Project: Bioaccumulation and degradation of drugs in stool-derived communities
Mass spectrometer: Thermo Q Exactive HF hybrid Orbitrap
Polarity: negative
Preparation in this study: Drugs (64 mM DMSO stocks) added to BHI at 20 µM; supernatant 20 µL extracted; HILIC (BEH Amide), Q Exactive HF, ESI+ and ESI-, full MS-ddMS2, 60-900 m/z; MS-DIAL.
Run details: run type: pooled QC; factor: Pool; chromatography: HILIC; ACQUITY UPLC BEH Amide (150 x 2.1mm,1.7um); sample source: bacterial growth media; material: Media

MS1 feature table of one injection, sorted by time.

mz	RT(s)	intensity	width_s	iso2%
444.197	148	1.6e5	2	-
345.130	148	1.6e5	4	-
171.910	148	1.6e5	3	-
175.024	148	1.6e5	3	-
136.891	148	1.5e5	3	-
365.120	149	7.7e5	2	-
508.109	149	7.0e5	2	-
409.147	149	6.4e5	2	-
145.923	149	5.5e5	8	-
305.081	149	5.0e5	2	-
177.040	149	4.0e5	2	-
118.923	149	3.8e5	3	-
218.067	149	2.3e5	3	-
144.077	149	2.2e5	2	-
102.931	149	2.0e5	7	-
278.982	149	1.9e5	4	-
409.246	149	1.9e5	4	-
213.879	149	1.8e5	2	-
314.136	149	1.8e5	5	-
544.279	149	1.4e5	2	-
373.209	149	1.4e5	3	-
335.979	149	1.3e5	4	-
221.093	149	1.4e6	3	-
68.995	149	1.4e6	10	-
393.188	149	9.3e5	2	-
401.157	149	4.6e5	2	-
297.071	149	4.4e5	1	-
396.033	149	3.8e5	1	-
444.247	149	2.8e5	2	-
284.162	149	2.7e5	3	-
260.104	149	2.5e5	3	-
333.130	149	2.4e5	3	-
657.326	149	2.3e5	3	-
88.039	149	2.2e5	2	-
224.067	149	1.8e5	3	-
425.161	149	1.8e5	3	-
488.273	149	1.7e5	2	-
170.045	149	1.7e5	3	-
553.231	149	1.3e5	8	-
143.034	150	1.2e6	3	-
129.936	150	1.1e6	3	-
99.925	150	1.1e6	5	-
101.933	150	9.4e5	5	-
132.923	150	6.7e5	4	-
98.938	150	4.0e5	8	-
174.926	150	3.6e5	2	-
187.022	150	3.3e5	6	-
179.012	150	3.0e5	2	-
252.099	150	2.7e5	2	-
142.928	150	2.7e5	5	-
261.979	150	2.6e5	4	-
162.048	150	1.8e5	2	-
171.931	150	1.8e5	2	-
179.100	150	1.8e5	6	-
116.920	150	9.8e5	8	-
269.112	150	5.8e5	5	-
117.918	150	2.4e5	5	-
266.088	150	2.3e5	2	-
826.855	151	2.8e5	3	-
657.889	151	1.9e5	3	-
691.381	151	1.4e5	3	-
267.060	151	7.1e5	2	-
860.849	151	5.3e5	3	-
758.867	151	4.3e5	3	-
335.048	151	3.1e5	3	-
289.081	151	2.9e5	2	-
523.253	151	2.6e5	3	-
337.100	151	2.2e5	4	-
622.892	151	2.0e5	3	-
281.112	151	1.7e5	3	-
452.017	151	1.6e5	3	-
403.035	151	1.3e5	2	-
724.874	151	1.3e6	3	4
248.054	151	1.2e6	3	-
792.862	151	1.0e6	3	-
316.042	151	6.7e5	2	-
690.880	151	6.4e5	3	-
384.029	151	3.0e5	3	-
894.843	151	1.7e5	3	-
759.370	151	1.4e5	3	-
793.363	151	1.3e5	3	-
184.059	152	3.4e5	3	-
102.956	152	3.0e5	4	-
84.990	152	1.9e5	5	-
353.094	152	1.7e5	3	-
160.061	153	1.3e6	5	-
323.084	153	6.8e5	2	-
391.071	153	3.5e5	2	-
228.049	153	2.2e5	2	-
296.135	153	1.9e5	3	-
287.069	153	1.8e5	3	-
495.190	153	1.7e5	3	-
543.169	153	1.5e5	3	-
459.058	153	1.5e5	2	-
535.960	153	6.0e5	2	-
299.123	153	5.6e5	3	-
671.936	153	2.8e5	3	-
807.911	153	2.3e5	2	-
297.071	153	2.2e5	3	-
367.110	153	2.1e5	3	-
215.997	153	1.8e5	4	-
133.923	153	1.7e5	5	-
146.921	153	1.5e5	2	-
467.973	154	6.5e5	3	-
475.181	154	5.0e5	3	-
603.948	154	4.2e5	2	-
370.162	154	3.2e5	3	-
272.162	154	3.0e5	4	-
739.923	154	2.8e5	2	-
156.077	154	1.8e5	2	-
227.077	154	1.4e6	2	-
399.985	154	1.0e6	3	-
473.208	154	5.5e5	3	-
223.084	154	3.7e5	5	-
316.188	154	2.9e5	4	-
270.146	154	1.9e5	3	-
686.986	154	1.5e5	2	-
506.237	154	1.2e6	3	-
219.081	154	9.5e5	4	-
284.162	154	7.8e5	3	-
356.146	154	7.3e5	3	-
499.205	154	5.4e5	2	-
285.107	154	4.5e5	5	-
358.199	154	3.8e5	4	-
85.029	154	3.6e5	4	-
201.051	154	3.4e5	3	-
483.023	154	3.3e5	2	-
338.134	154	3.1e5	2	-
443.179	154	2.5e5	5	-
551.010	154	2.4e5	2	-
201.981	154	2.3e5	2	-
416.132	154	2.3e5	4	-
305.018	154	2.3e5	3	-
209.066	154	2.2e5	3	-
171.040	154	2.0e5	2	-
326.135	154	1.7e5	3	-
299.098	155	1.4e6	2	-
381.188	155	8.9e5	2	-
124.007	155	8.2e5	3	-
347.047	155	7.2e5	2	-
602.284	155	6.5e5	3	-
415.035	155	5.6e5	2	-
399.144	155	4.0e5	2	-
369.215	155	3.5e5	2	-
349.125	155	3.1e5	4	-
256.044	155	2.7e5	2	-
95.013	155	2.6e5	3	-
569.258	155	2.1e5	2	-
512.273	155	2.1e5	2	-
295.065	155	2.0e5	2	-
125.024	155	1.9e5	3	-
146.082	155	1.8e5	7	-
167.021	155	1.4e5	2	-
342.130	155	1.3e5	2	-
146.045	155	9.9e5	3	-
77.024	155	8.7e5	2	-
338.109	155	8.1e5	1	-
77.026	155	7.7e5	2	-
411.199	155	6.9e5	2	-
170.045	155	5.7e5	2	-
173.056	155	4.2e5	3	-
371.267	155	4.2e5	2	-
133.050	155	4.0e5	3	-
432.162	155	3.0e5	3	-
242.078	155	3.0e5	3	-
340.125	155	2.7e5	2	-
127.628	155	2.7e5	2	-
343.125	155	2.5e5	2	-
114.055	155	2.3e5	4	-
128.443	155	2.3e5	2	-
278.115	155	2.2e5	3	-
368.144	155	2.1e5	2	-
314.172	155	1.9e5	3	-
118.050	155	1.5e5	4	-
356.183	155	1.4e5	4	-
332.183	156	1.1e6	3	-
193.071	156	8.4e5	2	-
188.056	156	7.6e5	2	-
329.109	156	6.7e5	2	-
431.167	156	5.7e5	2	-
132.029	156	5.3e5	2	-
326.124	156	5.3e5	3	-
278.981	156	5.1e5	2	-
202.108	156	4.8e5	2	-
264.110	156	4.5e5	3	-
327.131	156	3.3e5	3	-
352.151	156	3.2e5	2	-
284.045	156	3.1e5	2	-
218.067	156	2.9e5	2	-
324.094	156	2.8e5	2	-
217.083	156	2.7e5	2	-
421.183	156	2.4e5	3	-
114.933	156	2.4e5	2	-
219.124	156	2.4e5	2	-
207.051	156	2.3e5	3	-
322.141	156	2.2e5	2	-
262.093	156	2.2e5	3	-
400.220	156	1.8e5	5	-
360.129	156	1.5e5	4	-
191.056	156	1.3e5	2	-
